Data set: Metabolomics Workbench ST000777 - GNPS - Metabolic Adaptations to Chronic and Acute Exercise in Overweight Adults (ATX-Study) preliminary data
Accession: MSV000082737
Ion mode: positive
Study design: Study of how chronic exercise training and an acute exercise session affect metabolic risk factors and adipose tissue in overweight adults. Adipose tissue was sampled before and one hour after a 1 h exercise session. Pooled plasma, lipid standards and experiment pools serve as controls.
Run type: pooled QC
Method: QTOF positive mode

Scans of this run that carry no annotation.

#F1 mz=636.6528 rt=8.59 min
618.6171 (100), 600.6091 (10), 588.6028 (3), 354.3714 (1), 296.2937 (2), 282.2789 (5), 278.2842 (9), 264.2689 (36), 252.2679 (3), 250.2528 (5)

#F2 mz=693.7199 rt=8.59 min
693.7234 (80), 658.5837 (100), 630.6274 (48), 620.5305 (27), 396.3528 (9), 395.3501 (13), 337.2749 (36), 262.2485 (15), 132.1363 (20), 88.1132 (23)

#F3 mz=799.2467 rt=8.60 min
799.2400 (100), 782.5550 (48), 760.6044 (36), 392.2795 (13), 391.2876 (58), 184.0708 (33), 86.0988 (5), 59.0632 (11)

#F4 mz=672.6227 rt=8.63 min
672.6282 (100), 655.5080 (1)

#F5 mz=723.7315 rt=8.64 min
723.7314 (100), 688.5884 (3), 636.6284 (8), 618.6191 (18), 608.5546 (3), 600.6113 (4), 370.3560 (28), 369.3521 (25), 264.2706 (5), 88.1139 (33)

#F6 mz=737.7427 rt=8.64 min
737.7471 (100), 702.5717 (28), 650.6501 (20), 638.6393 (20), 620.6315 (47), 619.6121 (26), 618.6318 (19), 579.5306 (33), 102.1289 (29), 59.0624 (65)

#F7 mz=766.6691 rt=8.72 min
766.6714 (100), 764.2133 (1), 707.4853 (2), 581.5393 (1), 184.0747 (2), 88.1132 (17)

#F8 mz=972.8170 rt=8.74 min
972.8085 (100), 937.7550 (4), 937.6837 (4), 914.6481 (1), 912.5811 (2), 910.5953 (1), 907.6334 (1), 903.6598 (1), 847.5333 (1), 88.1146 (3)

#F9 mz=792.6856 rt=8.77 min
733.5292 (20), 651.5351 (64), 609.6020 (6), 603.5258 (18), 385.2883 (85), 369.3632 (14), 310.3063 (100), 184.0752 (77), 114.0675 (8), 88.1133 (76)

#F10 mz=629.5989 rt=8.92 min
629.5947 (100), 612.4768 (1), 556.5179 (15), 556.4892 (2), 413.2730 (2), 239.2191 (2), 239.1656 (2), 123.1119 (2), 58.0689 (1)

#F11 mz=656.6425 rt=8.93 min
656.6370 (100), 621.5845 (2), 621.4226 (10), 591.3694 (15), 495.4442 (7), 467.3990 (4), 439.3806 (26), 383.3224 (6), 369.3673 (3), 309.0490 (13)

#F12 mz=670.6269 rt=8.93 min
635.6068 (32), 537.4877 (9), 425.3604 (8), 411.3502 (11), 397.3249 (9), 370.3540 (100), 369.3523 (69), 302.2250 (7), 161.1311 (8), 147.1188 (9)

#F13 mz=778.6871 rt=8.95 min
761.6006 (9), 743.6214 (100), 725.6201 (17), 575.5261 (10), 575.4875 (19), 549.4802 (16), 473.3312 (35), 467.4090 (9), 221.0500 (24), 88.1154 (11)

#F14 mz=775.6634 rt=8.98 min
775.6539 (100), 715.4607 (33), 715.4437 (16), 690.5507 (3), 658.6307 (3), 577.5162 (5), 445.1947 (16), 184.0701 (9), 88.1120 (7), 59.0625 (5)

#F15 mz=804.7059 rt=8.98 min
745.4857 (18), 621.4833 (28), 601.5170 (10), 575.5044 (13), 493.4161 (6), 414.2673 (86), 413.2651 (100), 184.0736 (38), 102.1287 (8), 88.1144 (12)

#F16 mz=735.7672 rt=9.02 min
700.5956 (26), 576.5090 (100), 575.5021 (25), 462.3679 (52), 461.3636 (37), 440.3852 (35), 438.3683 (36), 437.3602 (31), 435.3458 (34), 367.2249 (26)

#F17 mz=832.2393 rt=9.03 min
832.2351 (100), 600.5076 (2), 503.0982 (4), 429.0908 (4), 400.9996 (3), 355.0704 (26), 295.1004 (2), 281.0540 (7), 221.0822 (4), 184.0730 (6)

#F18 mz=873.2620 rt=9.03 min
873.2682 (100), 786.6090 (6), 185.0773 (4), 184.0725 (26), 59.0723 (1), 59.0622 (9)

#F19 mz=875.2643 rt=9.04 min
875.2607 (100), 787.6617 (39), 614.5026 (23), 575.4837 (45), 184.0706 (31), 59.0604 (4)

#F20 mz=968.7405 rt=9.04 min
968.7390 (100), 881.7374 (5), 881.7128 (3), 184.0754 (1)

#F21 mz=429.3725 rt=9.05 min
429.3774 (100), 383.3361 (9), 272.1568 (4), 271.1565 (6), 205.1137 (3), 165.0909 (20), 103.1344 (10), 102.1308 (14), 88.1126 (4), 57.0732 (3)

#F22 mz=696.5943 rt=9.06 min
696.5923 (86), 679.5460 (3), 581.5449 (23), 371.3597 (3), 370.3549 (7), 369.3515 (100), 311.2195 (10), 293.2140 (14), 287.2760 (7), 247.2404 (3)

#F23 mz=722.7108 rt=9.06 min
722.7082 (100), 607.5696 (20), 575.4989 (19), 561.4828 (17), 463.3812 (27), 451.3784 (14), 449.3602 (20), 425.3632 (46), 369.3495 (34), 59.0628 (25)

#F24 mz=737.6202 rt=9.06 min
702.5577 (54), 677.4541 (16), 579.5305 (100), 520.4404 (69), 519.4406 (32), 369.2231 (24), 367.2188 (24), 350.2152 (18), 179.0052 (21), 59.0638 (57)

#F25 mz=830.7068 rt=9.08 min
830.7002 (100), 813.6639 (2), 647.5103 (1), 647.4762 (1), 601.5501 (1), 601.5069 (1), 599.5026 (3), 519.4399 (6), 184.0726 (18), 88.1137 (1)

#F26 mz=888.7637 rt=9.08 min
888.7575 (54), 871.7341 (3), 853.7239 (100), 601.5178 (5), 597.4836 (12), 591.4895 (3), 577.5128 (7), 575.5024 (5), 573.4887 (4), 571.4615 (4)

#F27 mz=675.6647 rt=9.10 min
675.6616 (11), 658.6369 (2), 640.6285 (100), 360.3526 (22)

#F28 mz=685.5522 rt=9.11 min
685.5488 (100), 496.4384 (31), 468.4104 (55), 467.4115 (37), 440.3839 (35), 439.3819 (27), 412.3528 (41), 411.3426 (47), 383.3130 (12), 369.3575 (13)

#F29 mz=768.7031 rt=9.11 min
751.5404 (13), 686.6356 (24), 683.6469 (12), 681.5726 (16), 627.5320 (40), 579.5213 (18), 310.3110 (24), 184.0749 (100), 102.1289 (54), 88.1148 (25)

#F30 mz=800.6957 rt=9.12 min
800.6852 (100), 782.6694 (5), 740.6519 (9), 715.5887 (8), 715.5687 (10), 680.6407 (6), 392.2877 (15), 391.2946 (16), 184.0746 (23), 88.1129 (21)

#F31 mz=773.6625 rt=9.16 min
713.5797 (13), 688.5699 (100), 641.6253 (28), 613.9125 (7), 550.4810 (32), 549.4903 (7), 500.3623 (9), 221.0850 (6), 184.0725 (70), 88.1117 (18)

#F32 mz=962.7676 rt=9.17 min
945.7811 (11), 945.7473 (19), 945.7177 (13), 927.7762 (23), 927.7380 (100), 647.5003 (16), 645.4904 (16), 627.5386 (11), 601.5187 (95), 283.1998 (10)

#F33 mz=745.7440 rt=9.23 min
745.7368 (100), 687.5464 (3), 679.6125 (3), 604.5377 (8), 370.3621 (4), 370.3424 (1), 369.3560 (3), 184.0746 (6), 88.1127 (47), 88.0746 (2)

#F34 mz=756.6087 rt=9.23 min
756.6053 (100), 696.5857 (34), 636.5284 (1), 458.3188 (1), 397.2863 (4), 365.1446 (1), 360.3409 (1), 338.2489 (1), 337.2422 (26), 184.0719 (2)

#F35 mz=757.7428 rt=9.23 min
757.7430 (100), 697.5916 (54), 696.5880 (7), 398.2979 (3), 398.2784 (3), 397.2841 (5), 338.2445 (24), 337.2425 (25), 184.0735 (6), 100.1126 (32)

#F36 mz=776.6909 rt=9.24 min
758.5510 (33), 716.5742 (42), 716.4745 (11), 640.6050 (20), 591.3635 (56), 577.5184 (36), 369.3518 (11), 184.0747 (23), 177.1190 (11), 88.1130 (100)

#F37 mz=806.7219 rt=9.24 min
789.6489 (12), 702.5996 (33), 623.4903 (9), 603.5352 (19), 575.5035 (100), 549.4830 (14), 547.4689 (13), 533.4210 (10), 184.0714 (39), 88.1130 (45)

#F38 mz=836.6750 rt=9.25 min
836.6716 (100), 819.7021 (26), 777.5933 (28), 716.4492 (18), 591.4932 (27), 563.4691 (53), 551.4941 (16), 549.4939 (40), 537.4481 (48), 184.0715 (24)

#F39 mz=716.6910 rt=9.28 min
716.6987 (100), 699.5748 (12), 698.6064 (3), 445.2076 (4), 282.2756 (2), 165.0843 (18), 88.1123 (8), 59.0628 (14)

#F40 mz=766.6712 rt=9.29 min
766.6700 (100), 764.1426 (1), 707.5010 (1), 681.6257 (1), 581.5420 (1), 369.3519 (1), 184.0744 (1), 102.1291 (1), 88.1134 (12)

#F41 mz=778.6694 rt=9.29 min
778.6711 (100), 761.6311 (7), 760.6516 (5), 743.6215 (58), 725.6182 (6), 473.3310 (18), 461.2928 (5), 237.0423 (3), 221.0477 (12), 193.0165 (4)

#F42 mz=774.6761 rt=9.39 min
774.6710 (100), 772.2565 (1), 756.5533 (2), 518.4781 (2), 501.3920 (1), 369.3523 (1), 339.2893 (1), 184.0716 (4), 88.1122 (13)

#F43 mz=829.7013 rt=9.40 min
829.6985 (100), 770.4866 (2), 744.6113 (9), 686.5768 (4), 646.4732 (7), 549.4125 (4), 507.4164 (5), 185.0760 (1), 184.0748 (18), 59.0698 (2)

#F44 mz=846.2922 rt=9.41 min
846.2811 (100), 590.4807 (23), 589.4924 (18), 369.1245 (56), 295.1060 (31), 221.0823 (25), 184.0760 (19)

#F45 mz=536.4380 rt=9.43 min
536.4324 (100), 519.1357 (5), 476.3027 (14), 281.0527 (53), 251.1735 (14), 197.1356 (6), 195.1283 (9), 156.0888 (3), 145.0982 (10), 133.1047 (7)

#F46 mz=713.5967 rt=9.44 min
552.5057 (8), 524.4726 (32), 523.4744 (10), 496.4438 (100), 495.4409 (43), 468.4131 (55), 467.4075 (30), 440.3808 (69), 439.3752 (30), 412.3531 (4)

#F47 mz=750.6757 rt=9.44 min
750.6741 (100), 561.4885 (1), 549.4889 (2), 493.4252 (1), 491.4098 (1), 479.4052 (1), 477.4023 (1), 453.3938 (2), 451.3800 (1), 88.1136 (24)

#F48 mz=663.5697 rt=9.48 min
663.5666 (52), 607.3931 (10), 551.3243 (14), 495.2634 (12), 439.2008 (5), 369.3525 (100), 295.2267 (29), 277.2153 (18), 259.2384 (4), 175.1466 (4)

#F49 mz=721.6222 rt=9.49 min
721.6254 (100), 580.5169 (15), 493.4206 (4), 451.2179 (12), 451.1990 (2), 439.3977 (4), 439.3740 (2), 59.0658 (6)

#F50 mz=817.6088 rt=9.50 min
817.6091 (100), 800.6780 (37), 759.5771 (15), 600.5114 (41), 574.5049 (27), 546.4542 (26), 522.4511 (17), 520.4371 (57), 519.4387 (84), 184.0712 (40)

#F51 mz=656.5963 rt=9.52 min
639.5615 (6), 639.4252 (8), 621.4189 (17), 591.3735 (18), 467.4099 (9), 439.3726 (20), 411.3454 (12), 369.3479 (100), 309.0467 (20), 281.0171 (10)

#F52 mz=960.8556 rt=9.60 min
943.7688 (14), 943.7339 (24), 925.7847 (28), 673.5104 (11), 661.5371 (11), 649.5148 (100), 647.4895 (11), 633.5792 (12), 625.5165 (21), 88.1136 (23)

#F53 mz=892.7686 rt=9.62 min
875.7115 (43), 857.7045 (6), 619.5270 (3), 599.5010 (6), 597.4870 (100), 595.4719 (52), 593.5153 (2), 337.2749 (2), 335.2583 (2), 261.2216 (5)

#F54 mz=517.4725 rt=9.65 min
517.4772 (100), 472.3192 (12), 457.2771 (8), 234.1989 (11), 165.0936 (7), 123.1162 (12), 84.0833 (8)

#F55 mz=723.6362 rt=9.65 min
723.6290 (100), 663.4493 (18), 663.4098 (4), 608.5600 (8), 607.3967 (3), 606.6152 (1), 495.2751 (1), 59.0657 (6)

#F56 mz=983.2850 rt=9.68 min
983.2803 (100), 965.7244 (10), 898.7009 (7), 897.6921 (5), 504.1122 (24), 431.0852 (7), 429.0802 (3), 415.0320 (6), 358.0780 (3), 281.0462 (8)

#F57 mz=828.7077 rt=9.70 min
828.7013 (100), 811.6829 (10), 810.7685 (19), 746.6207 (6), 645.4879 (8), 571.4630 (8), 569.4635 (7), 561.4818 (11), 507.4302 (12), 184.0715 (6)

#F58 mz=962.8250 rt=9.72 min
945.7557 (33), 945.7311 (31), 902.6522 (11), 858.7072 (28), 651.5335 (100), 651.5142 (31), 649.5217 (36), 573.4808 (34), 432.3108 (24), 88.1138 (41)

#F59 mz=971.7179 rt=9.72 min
971.7093 (100), 906.6418 (2), 876.6049 (2), 846.5723 (7), 846.5289 (4), 102.1312 (1)

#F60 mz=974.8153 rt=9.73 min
974.8079 (100), 892.7120 (14), 849.5320 (9), 610.4673 (3), 100.1140 (15), 88.1104 (3)

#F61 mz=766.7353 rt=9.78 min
749.6637 (5), 577.5186 (63), 549.4872 (84), 523.4717 (16), 521.4556 (82), 495.4403 (37), 493.4250 (98), 467.4091 (100), 465.3933 (2), 265.2527 (3)

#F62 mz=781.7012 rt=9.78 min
781.6989 (100), 746.6233 (11), 722.4824 (9), 577.5189 (5), 564.4944 (5), 549.4891 (9), 521.4546 (7), 495.4538 (5), 493.4321 (6), 467.4046 (7)

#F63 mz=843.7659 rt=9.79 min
826.6989 (99), 598.4885 (75), 572.4753 (37), 570.4611 (36), 550.4902 (47), 548.4730 (100), 547.4707 (50), 546.4597 (70), 545.4536 (37), 522.4579 (32)

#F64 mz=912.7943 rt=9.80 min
895.7919 (3), 895.7396 (23), 625.5111 (3), 613.4890 (6), 603.5338 (49), 601.5156 (100), 577.5130 (4), 575.5098 (2), 339.2963 (3), 88.1138 (4)

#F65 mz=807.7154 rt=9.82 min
807.7212 (100), 748.5653 (7), 575.5021 (12), 548.4716 (12), 534.4528 (7), 521.4631 (5), 519.4401 (6), 508.4434 (5), 495.4706 (5), 184.0734 (15)

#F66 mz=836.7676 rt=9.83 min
836.7585 (100), 819.6998 (7), 605.5471 (4), 577.5167 (14), 551.5015 (10), 549.4911 (3), 523.4787 (4), 523.4536 (2), 184.0742 (4), 88.1129 (22)

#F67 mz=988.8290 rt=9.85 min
988.8356 (100), 971.6818 (9), 971.6378 (3), 907.5491 (10), 907.4985 (4), 903.7119 (6), 824.6752 (4), 689.5896 (3), 689.5507 (4), 88.1124 (15)

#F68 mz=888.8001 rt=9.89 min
888.7918 (100), 871.7374 (7), 615.4983 (1), 603.5349 (7), 601.5167 (14), 589.4843 (2), 577.5189 (28), 575.5025 (12), 573.4791 (2), 88.1139 (21)

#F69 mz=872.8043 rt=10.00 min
855.7345 (86), 601.5101 (43), 600.5053 (32), 599.4962 (65), 598.4915 (44), 577.5090 (57), 576.5067 (54), 575.4963 (100), 574.4912 (77), 573.4852 (41)

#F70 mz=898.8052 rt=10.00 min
881.7490 (70), 880.7478 (4), 863.7390 (6), 603.5242 (14), 602.5233 (14), 601.5104 (100), 600.5067 (79), 599.5000 (37), 598.4921 (12), 597.4872 (3)

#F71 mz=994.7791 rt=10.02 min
695.5027 (5), 673.5243 (5), 649.5102 (29), 601.5196 (4), 600.5095 (10), 446.3684 (4), 445.3674 (18), 429.3705 (100), 116.1439 (15), 88.1156 (8)

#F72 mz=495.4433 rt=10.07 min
495.4422 (100), 239.2363 (3), 183.1781 (7), 102.1299 (10)

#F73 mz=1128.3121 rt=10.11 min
1128.3069 (100), 577.1174 (2), 503.1035 (3), 429.0875 (11), 415.0391 (2), 355.0698 (11), 341.0174 (2), 281.0473 (3), 266.9973 (2), 221.0848 (4)

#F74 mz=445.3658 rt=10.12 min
445.3605 (86), 428.3585 (10), 428.3121 (100), 341.0117 (17), 316.1888 (12), 307.3076 (36), 165.0880 (9), 137.0567 (13), 133.0847 (11), 123.1176 (8)

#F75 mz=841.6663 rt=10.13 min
841.6650 (100), 184.0716 (1)

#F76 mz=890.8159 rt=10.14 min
890.8109 (100), 873.7517 (4), 873.7141 (1), 616.4930 (1), 605.5588 (2), 603.5358 (4), 579.5311 (8), 577.5173 (10), 575.4974 (3), 88.1134 (23)

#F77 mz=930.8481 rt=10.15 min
930.8433 (100), 927.7394 (1), 651.5214 (1), 649.5135 (1), 648.4955 (1), 601.5104 (1), 102.1291 (33), 100.1127 (2), 88.1117 (1), 60.0844 (1)

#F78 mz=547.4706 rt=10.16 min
547.4774 (100), 545.7285 (3), 211.2053 (2)

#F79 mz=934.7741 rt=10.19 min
934.7851 (100), 917.7660 (9), 916.8497 (15), 852.7234 (2), 649.5188 (3), 635.4902 (5), 630.6234 (3), 613.5158 (3), 589.5197 (38), 264.2690 (4)

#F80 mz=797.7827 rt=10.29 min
724.6935 (2), 580.5375 (11), 579.5351 (4), 552.5058 (51), 551.5014 (22), 524.4756 (100), 523.4717 (51), 496.4428 (14), 495.4406 (8), 239.2359 (2)

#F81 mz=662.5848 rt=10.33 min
662.5866 (42), 369.3481 (100), 367.3312 (13), 367.3099 (5), 365.3219 (15), 287.2735 (7), 161.1280 (5), 159.1225 (4), 147.1170 (6), 119.0841 (6)

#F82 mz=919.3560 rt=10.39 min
919.3529 (100), 615.8965 (6), 614.8940 (91), 613.8905 (56), 612.8831 (4)

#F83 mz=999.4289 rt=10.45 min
999.4290 (100), 894.8720 (5), 116.1449 (9), 102.1289 (16), 100.1151 (5), 88.1192 (1), 88.1108 (5), 60.0823 (2)

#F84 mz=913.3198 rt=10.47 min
913.3176 (63), 895.7751 (22), 894.8679 (57), 625.5204 (28), 614.6187 (17), 613.5193 (21), 609.8732 (16), 592.5219 (16), 591.5353 (100), 264.2682 (18)

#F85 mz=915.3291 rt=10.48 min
915.3405 (100), 898.7776 (18), 634.6578 (19), 617.5477 (41), 615.5366 (54), 612.8866 (18), 611.8813 (36), 610.8756 (34), 601.5173 (20), 589.5278 (19)

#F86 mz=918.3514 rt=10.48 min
918.3491 (100), 901.7931 (1), 900.7974 (1), 614.8895 (10), 613.8898 (91), 612.8811 (8)

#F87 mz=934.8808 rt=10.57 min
934.8703 (100), 102.1284 (23), 100.1125 (1), 88.1139 (1), 74.0978 (1), 60.0817 (1)

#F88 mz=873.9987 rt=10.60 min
856.7412 (67), 786.5963 (41), 602.5234 (27), 600.5080 (70), 599.4943 (29), 578.5210 (24), 577.5172 (25), 576.5031 (100), 575.5032 (58), 574.5930 (37)

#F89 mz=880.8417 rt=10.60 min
607.5479 (48), 606.5388 (84), 605.5388 (45), 604.5373 (16), 582.5412 (14), 581.5316 (65), 580.5262 (100), 579.5238 (77), 578.5192 (45), 577.5121 (17)

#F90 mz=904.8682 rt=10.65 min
887.7937 (15), 631.5578 (9), 607.5555 (39), 606.5518 (31), 605.5408 (100), 604.5366 (76), 603.5274 (66), 602.5201 (38), 601.5179 (10), 575.5009 (6)

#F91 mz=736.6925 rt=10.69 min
736.6972 (100), 701.5782 (4), 701.5563 (14), 431.2948 (2), 179.0005 (13), 88.1134 (98), 88.0778 (13)

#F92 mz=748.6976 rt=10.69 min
748.6921 (100), 380.2204 (4), 380.2016 (2), 379.2134 (11), 370.3557 (17), 369.3488 (13), 320.1954 (17), 319.1909 (16), 175.1514 (3), 100.1133 (37)

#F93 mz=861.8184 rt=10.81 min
861.8077 (100), 843.5742 (25), 760.5847 (35), 760.5626 (35), 605.5481 (84), 579.5461 (61), 579.5233 (41), 577.5243 (87), 564.5446 (40), 184.0741 (23)

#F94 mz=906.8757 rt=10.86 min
889.8209 (4), 633.5786 (25), 609.5728 (10), 608.5771 (5), 607.5613 (93), 606.5518 (45), 605.5457 (100), 604.5397 (38), 603.5318 (12), 577.5209 (22)

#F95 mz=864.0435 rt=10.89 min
846.7964 (27), 604.5396 (4), 603.5400 (3), 590.5573 (100), 589.5541 (41), 578.5212 (22), 577.5195 (11), 566.5594 (3), 564.5424 (94), 563.5381 (44)

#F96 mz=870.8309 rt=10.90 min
870.8199 (100), 853.7353 (7), 783.5840 (6), 599.4959 (5), 583.5433 (28), 582.5406 (36), 581.5403 (30), 580.5386 (7), 579.5301 (16), 573.4860 (7)

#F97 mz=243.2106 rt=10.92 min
243.2115 (100), 201.1235 (9), 182.9804 (7), 161.1378 (36), 147.1216 (24), 140.9569 (9), 135.1156 (12), 133.0979 (12), 119.0882 (13), 67.0599 (6)

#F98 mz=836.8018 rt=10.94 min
836.8020 (86), 819.7862 (15), 819.7629 (5), 619.6028 (6), 577.5229 (19), 565.5384 (9), 563.5351 (100), 549.4818 (13), 537.5236 (62), 184.0709 (11)

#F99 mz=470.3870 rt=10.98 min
470.3853 (100), 369.3563 (17), 169.1182 (4), 116.1475 (5), 102.1360 (1), 102.1269 (5), 88.1145 (55)

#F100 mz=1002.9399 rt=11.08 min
1002.9312 (100), 943.7862 (11), 921.5944 (3), 901.8098 (4), 900.7864 (6), 661.6105 (2), 601.5247 (3), 573.4200 (1), 100.1110 (2), 88.1167 (5)
